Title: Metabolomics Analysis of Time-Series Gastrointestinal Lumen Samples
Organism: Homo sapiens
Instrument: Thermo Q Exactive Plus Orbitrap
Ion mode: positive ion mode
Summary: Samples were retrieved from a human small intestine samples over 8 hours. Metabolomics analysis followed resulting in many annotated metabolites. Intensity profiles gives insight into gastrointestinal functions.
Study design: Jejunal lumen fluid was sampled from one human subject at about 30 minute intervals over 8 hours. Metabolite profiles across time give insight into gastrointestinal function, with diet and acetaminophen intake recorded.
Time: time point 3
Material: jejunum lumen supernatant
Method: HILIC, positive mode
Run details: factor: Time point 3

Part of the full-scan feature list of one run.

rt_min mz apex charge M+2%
8.79 252.0959 3.7e5 - -
8.80 602.2795 6.3e5 1 -
8.80 304.1511 3.8e5 - -
8.80 91.0584 2.7e5 - -
8.80 434.2257 2.4e5 - -
8.81 118.0654 2.2e6 - -
8.81 306.1668 1.6e6 1 -
8.81 191.1031 1.5e6 1 -
8.81 385.2568 1.3e6 - -
8.81 382.1703 7.2e5 - -
8.81 360.1884 5.4e5 - -
8.81 328.1487 4.7e5 - -
8.81 624.2617 4.0e5 1 -
8.81 213.0852 3.9e5 - -
8.81 668.2689 2.8e5 1 -
8.81 297.1092 2.6e5 - -
8.81 322.1882 9.8e5 1 -
8.81 736.8652 3.6e5 - -
8.81 566.2951 3.4e5 - -
8.81 70.0654 2.9e5 - -
8.82 109.0690 2.2e6 - -
8.82 397.1704 4.8e5 - -
8.82 292.1512 4.7e5 - -
8.82 348.1774 2.4e5 - -
8.82 185.1654 2.4e5 - -
8.83 333.1777 2.3e6 1 -
8.83 269.1617 2.0e6 1 -
8.83 77.0388 1.6e6 - -
8.83 359.2411 1.4e6 1 -
8.83 355.1598 1.2e6 1 -
8.83 496.2051 7.5e5 1 -
8.83 214.1469 6.3e5 - -
8.83 518.1871 3.6e5 - -
8.83 386.2604 2.5e5 - -
8.83 570.2420 2.3e5 1 -
8.84 115.1233 8.5e5 1 -
8.84 389.2040 6.9e5 1 -
8.84 411.1860 5.5e5 - -
8.84 700.8453 4.6e5 2 -
8.84 482.2258 3.9e5 1 -
8.84 354.1393 2.9e5 - -
8.84 111.0921 2.3e6 - -
8.84 237.0910 5.3e5 - -
8.85 136.0800 1.3e6 - -
8.86 275.1357 1.6e6 1 -
8.86 461.2156 6.6e5 - -
8.86 662.2775 5.7e5 1 -
8.86 391.1833 3.1e5 - -
8.86 116.0345 2.5e5 - -
8.86 349.1726 2.4e5 - -
8.86 640.2950 2.3e5 1 -
8.87 331.2349 2.7e6 1 -
8.87 158.0620 7.6e5 - -
8.87 87.0634 6.7e5 - -
8.87 462.2205 6.4e5 1 -
8.87 290.1355 4.5e5 - -
8.87 177.0251 4.1e5 - -
8.87 371.1546 4.0e5 - -
8.87 87.0555 3.7e5 - -
8.87 88.0696 3.6e5 - -
8.87 365.1063 3.6e5 - -
8.87 312.1176 3.0e5 - -
8.88 118.0654 2.5e6 - -
8.88 436.7465 2.2e6 2 -
8.88 135.0816 1.0e6 - -
8.88 872.4862 4.9e5 1 -
8.88 475.2314 3.7e5 1 -
8.88 477.3042 3.5e5 1 -
8.88 89.0760 2.8e5 - -
8.88 420.1865 2.7e5 - -
8.88 114.1110 2.7e5 - -
8.89 148.0608 2.7e6 1 -
8.89 200.1035 2.4e6 1 -
8.89 133.0690 1.9e6 - -
8.89 72.0810 1.6e6 - -
8.89 294.1821 1.5e6 1 -
8.89 87.0635 1.0e6 - -
8.89 114.0916 7.1e5 - -
8.89 150.0735 5.9e5 - -
8.89 152.0830 5.9e5 - -
8.89 88.0697 5.4e5 - -
8.89 105.0741 5.0e5 - -
8.89 86.0571 4.5e5 - -
8.89 357.1777 4.5e5 1 -
8.89 117.1389 4.2e5 - -
8.89 256.0701 2.8e5 - -
8.89 457.2035 2.7e5 - -
8.89 107.0866 2.4e5 - -
8.89 201.0875 2.6e6 1 -
8.89 84.0446 5.8e5 - -
8.89 173.0618 4.1e5 - -
8.89 594.2875 4.0e5 1 -
8.89 584.2871 3.1e5 1 -
8.89 398.2046 2.9e5 - -
8.90 357.2505 4.7e5 - -
8.90 333.1931 4.1e5 1 -
8.90 484.2027 3.4e5 - -
8.90 195.0439 2.5e5 - -
8.90 352.1988 2.4e5 - -
8.91 603.3477 8.0e5 1 -
8.91 405.7471 7.3e5 2 -
8.91 405.2487 4.6e5 - -
8.92 241.0801 1.4e6 1 -
8.92 122.0967 8.9e5 - -
8.92 368.1556 8.2e5 1 -
8.92 90.0916 5.8e5 - -
8.92 346.1730 4.8e5 - -
8.92 361.1728 2.6e5 - -
8.93 221.1139 7.5e5 - -
8.93 83.0606 7.4e5 - -
8.93 356.1452 2.5e5 - -
8.94 176.1035 2.5e6 1 -
8.94 199.0695 2.3e6 1 -
8.94 77.0388 1.6e6 - -
8.94 440.1764 2.9e5 - -
8.94 243.0962 2.6e5 - -
8.94 478.2713 2.5e5 1 -
8.95 198.0856 1.4e6 1 -
8.95 159.0769 1.1e6 - -
8.95 641.3998 3.5e5 1 -
8.95 383.2048 3.4e5 - -
8.95 96.0810 3.4e5 - -
8.95 629.2560 3.1e5 1 -
8.96 554.2561 2.4e5 - -
8.96 230.1145 5.5e5 - -
8.96 577.2245 4.9e5 1 -
8.97 238.0457 1.1e6 - -
8.97 483.2575 9.3e5 1 -
8.97 555.2422 7.9e5 1 -
8.97 591.2400 5.2e5 1 -
8.97 581.2556 3.1e5 - -
8.97 188.1762 2.3e5 - -
8.98 102.1280 1.4e6 - -
8.98 435.2098 3.6e5 - -
8.98 479.2238 3.4e5 - -
8.98 431.1201 2.6e5 - -
8.98 383.7037 2.4e5 2 -
8.99 88.0759 2.6e6 - -
8.99 429.1716 2.0e6 1 -
8.99 187.0718 6.5e5 - -
8.99 242.0544 5.7e5 - -
8.99 124.0396 3.7e5 - -
8.99 448.2569 3.3e5 1 -
8.99 264.1196 3.2e5 - -
8.99 170.0453 3.2e5 - -
8.99 502.1956 2.7e5 - -
8.99 407.1895 2.7e5 - -
8.99 596.2687 2.4e5 - -
8.99 441.1370 2.3e5 - -
9.00 114.0917 6.7e5 1 -
9.00 354.2145 3.7e5 1 -
9.00 626.2096 3.1e5 - -
9.00 684.3121 2.6e5 - -
9.01 118.0655 2.0e6 - -
9.01 600.3733 1.4e6 1 7
9.01 541.3472 6.9e5 1 -
9.01 368.1553 6.4e5 1 -
9.01 342.6595 4.5e5 2 -
9.01 419.1784 3.1e5 - -
9.01 630.2934 2.9e5 1 -
9.01 248.1248 2.9e5 - -
9.01 319.1620 2.5e5 - -
9.01 425.1652 2.3e5 - -
9.02 271.1772 4.4e5 2 -
9.02 346.1730 3.6e5 - -
9.03 72.0810 1.6e6 - -
9.03 622.3554 5.2e5 1 -
9.03 555.2906 4.5e5 1 -
9.03 446.2985 3.5e5 - -
9.03 577.2722 3.4e5 - -
9.03 105.0450 2.6e5 - -
9.04 362.1567 7.3e5 1 -
9.04 340.1988 4.1e5 1 -
9.04 431.3853 2.5e5 - -
9.04 510.2208 7.4e5 1 -
9.04 532.2029 4.4e5 - -
9.04 349.1114 3.5e5 1 -
9.04 383.1549 2.4e5 - -
9.05 361.2455 2.2e6 1 -
9.05 90.0916 6.5e5 1 -
9.05 394.1707 3.1e5 1 -
9.06 111.0920 2.4e6 - -
9.07 118.0654 2.2e6 - -
9.07 428.2878 1.2e6 1 -
9.07 650.8557 3.8e5 2 -
9.07 706.2695 2.7e5 1 -
9.07 531.2416 2.5e5 - -
9.08 102.1280 1.3e6 - -
9.08 288.2038 8.4e5 - -
9.08 228.1166 6.9e5 2 -
9.08 477.2078 6.2e5 1 -
9.08 214.1502 4.8e5 - -
9.08 237.0911 4.8e5 - -
9.08 495.2574 3.8e5 1 -
9.08 506.2986 3.6e5 1 -
9.08 517.2395 3.4e5 1 -
9.08 640.3084 2.5e5 1 -
9.08 326.1832 2.4e5 - -
9.08 371.2412 7.4e5 1 -
9.08 556.3107 6.2e5 1 -
